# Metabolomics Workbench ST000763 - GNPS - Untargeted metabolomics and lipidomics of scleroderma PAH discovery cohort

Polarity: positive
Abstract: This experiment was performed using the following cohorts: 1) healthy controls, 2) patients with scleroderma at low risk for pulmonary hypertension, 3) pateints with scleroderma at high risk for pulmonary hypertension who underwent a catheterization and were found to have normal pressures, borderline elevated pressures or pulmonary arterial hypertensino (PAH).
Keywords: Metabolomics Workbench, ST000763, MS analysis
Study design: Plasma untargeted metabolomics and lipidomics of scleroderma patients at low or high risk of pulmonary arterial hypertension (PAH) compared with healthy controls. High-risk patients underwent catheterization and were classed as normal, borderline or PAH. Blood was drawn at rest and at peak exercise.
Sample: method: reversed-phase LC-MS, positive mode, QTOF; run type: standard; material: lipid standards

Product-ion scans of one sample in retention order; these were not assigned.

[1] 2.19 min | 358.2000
    152.0605/35
    229.0409/46
    256.9647/236
    313.1468/40
    341.0940/999
    358.2018/173

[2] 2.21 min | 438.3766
    89.0640/84
    133.0818/110
    239.1461/534
    253.1341/51
    256.9691/42
    355.1816/37
    378.0128/58
    378.2020/77
    421.3510/566
    438.3748/999

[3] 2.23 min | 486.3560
    88.1126/419
    173.9810/52
    217.9618/39
    321.8940/94
    426.0634/108
    486.3489/999

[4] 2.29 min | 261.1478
    98.9763/999
    99.9799/194
    139.9987/214
    141.0063/140
    141.0378/59
    158.9998/157
    159.0335/332
    159.9976/113
    201.0444/282
    201.0624/94

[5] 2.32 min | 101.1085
    55.0574/56
    56.0599/164
    59.0637/410
    60.0488/31
    84.0899/83
    101.1096/999

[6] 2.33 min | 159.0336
    54.9876/175
    71.9533/80
    96.9953/93
    98.9764/999

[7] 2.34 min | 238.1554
    84.0790/256
    98.9776/741
    160.0000/118
    175.1341/246
    196.1042/652
    196.1469/999
    196.9093/131
    196.9242/261
    196.9588/392
    221.1559/415

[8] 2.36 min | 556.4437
    89.0628/18
    133.0850/64
    133.0944/21
    177.1128/35
    327.2202/13
    371.2238/254
    539.4077/35
    556.4362/999

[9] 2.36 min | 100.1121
    53.0454/30
    55.0580/840
    58.0677/40
    83.0883/671
    100.1148/999

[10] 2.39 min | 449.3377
    59.0634/715
    449.3401/999

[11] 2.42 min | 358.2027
    152.0612/70
    167.0899/35
    196.9245/32
    247.0494/31
    256.9628/245
    313.1413/66
    341.0930/999
    358.2002/155

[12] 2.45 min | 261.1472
    98.9755/999
    99.9789/273
    140.0012/464
    141.0046/384
    159.0341/289
    160.0012/180
    160.0357/174
    201.0229/137
    201.0644/260
    216.1427/112

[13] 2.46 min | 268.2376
    84.0834/167
    126.0927/211
    143.1557/675
    149.0236/421
    152.1075/302
    167.1564/258
    209.1663/573
    226.1178/231
    251.1871/994
    268.2379/999

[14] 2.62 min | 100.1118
    55.0578/999
    83.0876/848
    100.1139/968

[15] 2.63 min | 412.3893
    59.0646/82
    83.0884/105
    88.1133/160
    100.1135/999
    325.2861/109
    352.2056/60
    367.1709/61
    367.2723/41
    395.2590/64
    412.3893/538

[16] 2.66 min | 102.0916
    57.0737/32
    58.0675/108
    60.0479/999
    60.0840/192
    72.0824/33
    74.0978/38
    102.0932/945

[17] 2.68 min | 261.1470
    96.9584/102
    98.9752/999
    99.9801/286
    139.0050/122
    140.0014/251
    141.0045/123
    158.9974/113
    159.0319/335
    159.9990/223
    160.0354/151

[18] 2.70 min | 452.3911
    59.0691/65
    89.0626/477
    133.0889/591
    151.0726/207
    239.1419/217
    239.1515/999
    271.9392/69
    392.1489/250
    435.2856/88
    435.3666/732

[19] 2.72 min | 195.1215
    71.9430/35
    136.0479/144
    195.1223/999

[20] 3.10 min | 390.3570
    303.1797/42
    316.2260/107
    327.2517/22
    349.0641/90
    355.2908/57
    355.2988/23
    372.2327/46
    390.3578/999

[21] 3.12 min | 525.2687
    213.0068/42
    391.2125/252
    443.2444/40
    465.2501/999
    525.2712/334

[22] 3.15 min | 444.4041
    59.0631/170
    83.0874/33
    100.1127/334
    299.1656/44
    309.2083/313
    310.2122/999
    324.2260/49
    384.2514/250
    399.2497/116

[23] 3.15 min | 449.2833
    59.0631/256
    104.9924/84
    367.2823/999
    389.2624/146
    449.2811/353

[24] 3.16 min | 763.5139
    309.2080/237
    401.2569/160
    419.2193/59
    635.4938/178
    653.4819/63
    653.5012/240
    690.4506/124
    727.5260/159
    727.5488/106
    763.5135/999

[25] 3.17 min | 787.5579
    309.2102/224
    383.2427/83
    401.2563/38
    443.2654/999
    635.4911/85
    653.4971/104
    727.5391/373
    787.5590/909

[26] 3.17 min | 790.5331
    309.2101/127
    446.2403/482
    635.4941/46
    636.4919/23
    653.4731/32
    727.5234/18
    728.5341/38
    730.5142/23
    730.5458/23
    790.5379/999

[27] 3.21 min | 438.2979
    113.0005/143
    169.0259/767
    421.2708/999
    438.2973/249

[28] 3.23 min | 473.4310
    88.0758/31
    88.1120/999
    413.2491/44
    413.2707/660
    473.4346/891

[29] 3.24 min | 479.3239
    59.0638/370
    88.1127/174
    89.1131/45
    477.7971/61
    479.3199/999

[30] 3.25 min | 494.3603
    74.0988/354
    102.1266/48
    103.1310/38
    336.1274/35
    411.2287/38
    445.1209/139
    494.3601/999

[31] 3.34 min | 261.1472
    98.9775/999
    99.9827/170
    140.0034/374
    141.0057/239
    158.9965/282
    159.0341/267
    159.9980/195
    160.0374/270
    201.0595/125
    201.1042/140

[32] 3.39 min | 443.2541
    130.9318/87
    256.9960/159
    309.2112/241
    320.9118/109
    322.9737/182
    339.0007/523
    382.9343/238
    383.0317/164
    408.2660/215
    443.2542/999

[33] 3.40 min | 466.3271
    75.1002/59
    88.1117/71
    283.9449/109
    343.0197/316
    343.9417/84
    405.9991/336
    431.0992/94
    431.3351/63
    449.3865/64
    466.3262/999

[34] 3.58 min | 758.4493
    88.1134/103
    341.0154/21
    355.0712/22
    415.0349/9
    429.0961/23
    654.7927/10
    665.2259/9
    671.3380/13
    698.1960/13
    758.4413/999

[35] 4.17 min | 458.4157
    88.1136/949
    133.0879/178
    173.0418/190
    286.1742/98
    315.1788/205
    346.9265/143
    397.2901/192
    398.2964/999
    441.3225/162
    458.4114/907

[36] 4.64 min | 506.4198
    88.0775/64
    88.1135/999
    116.1080/55
    200.9316/36
    377.1851/49
    471.2255/88
    489.2924/67
    489.3181/79
    506.4173/978

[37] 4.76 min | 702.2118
    223.0635/170
    266.9957/124
    281.0518/136
    297.0780/83
    341.0198/259
    355.0708/534
    371.1020/385
    429.0860/375
    445.1248/355
    702.2138/999

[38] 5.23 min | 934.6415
    471.2367/60
    527.3003/125
    581.2387/65
    637.2984/102
    675.3513/63
    693.3633/136
    731.4133/106
    749.4266/228
    805.4896/85
    934.6399/999

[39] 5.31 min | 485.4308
    59.0633/372
    172.9782/45
    216.9718/34
    425.3273/48
    485.4300/999

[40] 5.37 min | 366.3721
    84.0826/43
    88.1132/398
    181.0561/50
    201.0446/131
    223.1095/110
    279.0940/999
    282.1793/40
    349.2189/47
    349.2946/124
    366.3761/302

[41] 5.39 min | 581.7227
    264.2693/390
    282.2785/61
    446.4348/53
    464.4451/999
    482.4573/369
    564.5873/52
    581.7214/80

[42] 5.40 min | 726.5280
    74.0978/66
    335.1318/62
    336.1342/53
    457.0270/20
    537.4679/11
    601.1741/34
    622.8909/12
    666.2524/48
    681.4353/45
    726.5242/999

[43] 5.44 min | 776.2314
    281.0497/157
    297.0811/59
    341.0177/120
    355.0701/376
    371.1024/351
    429.0891/179
    445.1198/209
    503.1082/132
    741.1951/145
    776.2300/999

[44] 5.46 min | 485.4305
    59.0647/386
    88.1150/50
    450.3396/84
    485.4296/999

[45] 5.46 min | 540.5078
    59.0637/175
    88.1183/17
    89.0615/17
    100.1110/6
    264.2676/19
    327.2054/90
    372.9678/57
    464.4433/51
    540.5067/999

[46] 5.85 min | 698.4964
    413.3228/259
    529.3934/134
    547.4089/357
    578.2726/227
    638.2880/175
    653.4424/223
    681.4337/256
    681.4597/332
    681.4829/380
    698.4989/999

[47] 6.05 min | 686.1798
    207.0335/54
    223.0623/132
    266.9981/63
    281.0507/261
    297.0815/101
    341.0152/63
    355.0690/632
    371.1007/323
    429.0874/146
    686.1808/999

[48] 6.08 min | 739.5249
    59.0631/69
    556.5065/558
    680.4979/999

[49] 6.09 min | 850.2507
    266.9986/54
    281.0508/105
    341.0170/108
    355.0699/420
    371.1020/295
    429.0877/146
    445.1203/178
    503.1063/56
    815.2129/140
    850.2476/999

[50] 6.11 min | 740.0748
    556.5057/709
    557.5082/171
    680.4984/999
    681.5013/326
    740.0696/180

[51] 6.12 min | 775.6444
    184.0731/227
    717.5895/999
    775.6413/146

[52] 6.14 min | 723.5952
    510.5188/38
    534.5145/13
    540.5320/128
    664.5244/305
    723.5955/999

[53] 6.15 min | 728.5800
    184.0727/419
    534.5345/37
    556.5076/382
    680.5009/504
    681.5116/107
    717.5891/999
    728.5747/513

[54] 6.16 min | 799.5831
    556.5001/69
    680.4954/179
    739.5753/999
    740.5123/60
    747.5562/139
    799.5825/674

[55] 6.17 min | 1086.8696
    184.0733/138
    556.4958/63
    680.4885/109
    717.5887/999
    739.5739/659
    863.5693/35
    1086.8650/792

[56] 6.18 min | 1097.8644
    556.5013/97
    680.4967/182
    739.5721/999
    1097.8608/542

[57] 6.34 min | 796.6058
    198.9763/58
    262.0511/62
    327.2938/30
    579.5356/999
    580.5406/393
    701.2723/40
    779.5532/62
    779.5742/43
    796.5955/827

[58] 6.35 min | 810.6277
    59.0628/103
    452.2229/137
    579.5311/276
    580.5406/518
    722.4918/103
    723.4785/999
    739.5701/98
    765.5603/425
    779.5499/78
    780.4999/67

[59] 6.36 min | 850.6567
    730.4353/128
    734.4649/34
    789.4990/101
    790.4985/999
    814.5029/45
    850.6493/249

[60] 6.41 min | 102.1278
    58.0674/86
    60.0479/506
    60.0847/209
    74.0983/62
    102.1295/999
